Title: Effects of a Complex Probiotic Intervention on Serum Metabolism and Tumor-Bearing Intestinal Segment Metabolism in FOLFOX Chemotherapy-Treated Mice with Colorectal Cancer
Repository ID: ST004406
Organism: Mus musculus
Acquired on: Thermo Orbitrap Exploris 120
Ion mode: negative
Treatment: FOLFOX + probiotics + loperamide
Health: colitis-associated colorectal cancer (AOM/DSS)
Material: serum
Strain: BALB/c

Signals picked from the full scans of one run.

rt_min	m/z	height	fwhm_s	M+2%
0.50	217.002	9.1e5	7	-
0.50	426.211	7.2e5	3	-
0.50	763.593	6.8e5	7	-
0.50	156.990	5.5e5	7	-
0.50	331.059	5.2e5	3	-
0.50	197.042	5.0e5	4	-
0.50	76.970	4.5e5	6	-
0.50	312.253	4.2e5	3	-
0.50	473.362	4.1e5	4	-
0.50	208.064	4.0e5	4	-
0.50	787.593	3.4e5	4	-
0.50	178.050	2.8e5	6	-
0.50	167.061	2.7e5	3	-
0.50	942.583	1.9e5	5	-
0.50	451.377	1.9e5	3	-
0.52	207.050	7.6e5	6	-
0.52	125.035	6.4e5	3	-
0.52	189.003	6.0e5	3	-
0.52	159.102	5.5e5	5	-
0.52	926.604	4.6e5	5	-
0.52	531.298	3.5e5	3	-
0.52	201.024	3.0e5	5	-
0.52	921.599	2.7e5	5	-
0.52	235.972	2.5e5	3	-
0.52	106.041	2.5e5	4	-
0.53	904.642	2.1e6	3	-
0.53	880.642	1.5e6	3	-
0.53	99.178	1.0e6	3	-
0.53	154.947	9.1e5	35	-
0.53	168.102	7.7e5	3	-
0.53	317.098	7.2e5	3	-
0.53	974.601	7.1e5	3	-
0.53	145.036	6.2e5	3	-
0.53	854.627	5.3e5	3	-
0.53	946.571	4.4e5	3	-
0.53	147.066	4.3e5	5	-
0.53	164.035	4.1e5	4	-
0.53	127.039	3.1e5	4	-
0.53	295.153	2.8e5	5	-
0.53	97.040	2.5e5	8	-
0.54	196.010	1.7e6	2	-
0.54	878.625	1.7e6	3	-
0.54	850.594	1.5e6	4	-
0.54	982.648	1.3e6	2	-
0.54	255.087	5.7e5	6	-
0.54	949.631	3.9e5	5	-
0.55	211.071	2.0e6	3	-
0.55	906.615	1.7e6	3	-
0.55	882.614	1.3e6	3	-
0.55	98.955	9.3e5	3	-
0.55	307.201	6.4e5	2	-
0.55	180.033	4.7e5	3	-
0.55	785.478	3.3e5	6	-
0.55	447.346	3.1e5	6	-
0.55	139.076	2.9e5	5	-
0.55	782.473	2.8e5	3	-
0.56	788.557	1.2e6	3	-
0.56	826.594	1.2e6	4	-
0.56	832.617	9.7e5	3	-
0.56	327.107	8.8e5	4	-
0.56	952.589	8.2e5	3	-
0.56	557.360	8.2e5	3	-
0.56	86.508	7.8e5	4	-
0.56	555.345	5.3e5	3	-
0.56	798.540	4.7e5	3	-
0.56	86.620	3.9e5	3	-
0.56	345.205	3.8e5	5	-
0.56	537.413	3.7e5	5	-
0.56	249.076	3.6e5	7	-
0.56	593.476	3.6e5	5	-
0.56	573.450	3.3e5	11	-
0.56	294.178	3.3e5	13	-
0.56	365.180	3.3e5	3	-
0.57	353.232	2.0e6	4	-
0.57	86.172	1.9e6	4	-
0.57	810.505	1.6e6	3	-
0.57	577.481	1.3e6	4	-
0.57	862.556	1.3e6	3	-
0.57	764.556	1.2e6	4	-
0.57	928.587	1.2e6	3	-
0.57	924.557	1.0e6	3	-
0.57	575.466	1.0e6	5	-
0.57	96.287	8.4e5	3	-
0.57	85.836	8.4e5	3	-
0.57	850.551	6.9e5	3	-
0.57	579.496	4.6e5	4	-
0.57	505.278	4.5e5	10	-
0.57	89.399	2.9e5	3	-
0.57	520.244	2.8e5	5	-
0.57	549.449	2.5e5	7	-
0.58	83.057	2.1e6	3	-
0.58	732.494	1.8e6	3	-
0.58	93.509	1.8e6	3	-
0.58	838.557	1.8e6	3	-
0.58	744.494	1.6e6	3	-
0.58	83.170	1.3e6	3	-
0.58	83.505	1.3e6	3	-
0.58	86.284	1.2e6	4	-
0.58	241.071	1.1e6	7	-
0.58	808.617	1.1e6	7	-
0.58	80.391	1.0e6	3	-
0.58	529.330	9.3e5	3	-
0.58	86.396	7.0e5	3	-
0.58	83.281	6.5e5	3	-
0.58	93.733	6.3e5	3	-
0.58	823.565	6.0e5	6	-
0.58	531.345	5.0e5	3	-
0.58	209.031	4.2e5	3	-
0.58	930.604	3.6e5	6	-
0.58	145.086	3.4e5	9	-
0.59	720.494	1.9e6	5	-
0.59	93.621	1.1e6	3	-
0.59	734.509	1.1e6	3	-
0.59	301.103	1.0e6	3	-
0.59	708.494	8.4e5	3	-
0.59	718.479	8.3e5	3	-
0.59	265.107	6.1e5	5	-
0.59	901.559	5.5e5	3	-
0.59	83.618	5.2e5	5	-
0.59	336.147	4.6e5	5	-
0.59	94.068	4.2e5	3	-
0.59	87.837	4.1e5	3	-
0.59	84.947	4.0e5	4	-
0.59	535.398	3.8e5	6	-
0.60	241.082	1.8e6	4	-
0.60	397.331	4.8e5	4	-
0.60	527.313	4.0e5	3	-
0.60	267.071	3.4e5	5	-
0.60	886.615	3.3e5	5	-
0.60	767.582	2.8e5	3	-
0.60	83.729	2.5e5	3	-
0.62	91.066	1.5e6	5	-
0.62	799.557	9.2e5	5	-
0.62	503.313	5.5e5	3	-
0.62	211.046	4.6e5	3	-
0.62	204.145	4.0e5	3	-
0.62	91.177	4.0e5	3	-
0.62	465.356	3.2e5	6	-
0.62	887.618	3.0e5	3	-
0.62	256.191	1.8e5	5	-
0.63	145.050	6.5e5	11	-
0.63	904.587	5.9e5	5	-
0.63	166.050	5.4e5	5	-
0.63	201.112	5.3e5	11	-
0.63	194.048	4.8e5	7	-
0.64	782.597	2.2e6	7	-
0.64	507.221	2.1e6	4	-
0.64	271.190	2.1e6	3	-
0.64	163.025	1.5e6	3	-
0.64	239.128	1.3e6	5	-
0.64	142.060	1.3e6	3	-
0.64	266.138	1.1e6	5	-
0.64	84.723	1.1e6	5	-
0.64	770.565	1.1e6	5	-
0.64	712.526	1.0e6	3	-
0.64	80.951	9.7e5	3	-
0.64	82.504	8.7e5	3	-
0.64	82.056	8.4e5	3	-
0.64	228.159	8.2e5	4	-
0.64	672.495	8.1e5	3	-
0.64	809.621	8.0e5	3	-
0.64	519.403	8.0e5	9	-
0.64	85.171	7.8e5	5	-
0.64	696.493	7.3e5	4	-
0.64	736.488	7.3e5	3	-
0.64	79.390	7.2e5	3	-
0.64	147.011	7.2e5	7	-
0.64	131.070	7.1e5	4	-
0.64	80.727	7.0e5	4	-
0.64	902.572	6.8e5	3	-
0.64	77.836	6.7e5	3	-
0.64	760.487	6.6e5	7	-
0.64	793.537	6.2e5	6	-
0.64	784.618	5.9e5	3	-
0.64	84.834	5.8e5	3	-
0.64	88.064	5.6e5	5	-
0.64	77.612	5.6e5	3	-
0.64	686.509	5.1e5	4	-
0.64	876.557	4.8e5	4	-
0.64	86.024	4.7e5	5	-
0.64	796.582	4.6e5	5	-
0.64	254.175	4.1e5	4	-
0.64	80.965	4.0e5	23	-
0.64	82.168	3.9e5	3	-
0.64	79.957	3.4e5	8	-
0.64	297.242	3.1e5	5	-
0.64	127.948	3.1e5	9	-
0.64	493.387	3.0e5	7	-
0.64	483.114	2.9e5	5	-
0.64	88.175	2.8e5	3	-
0.65	117.019	2.0e6	9	-
0.65	99.008	2.0e6	7	-
0.65	287.221	1.9e6	3	-
0.65	285.206	1.8e6	3	-
0.65	499.284	1.7e6	5	-
0.65	253.216	1.6e6	5	-
0.65	335.221	1.6e6	3	-
0.65	860.560	1.5e6	3	-
0.65	75.008	1.5e6	7	-
0.65	303.232	1.4e6	5	-
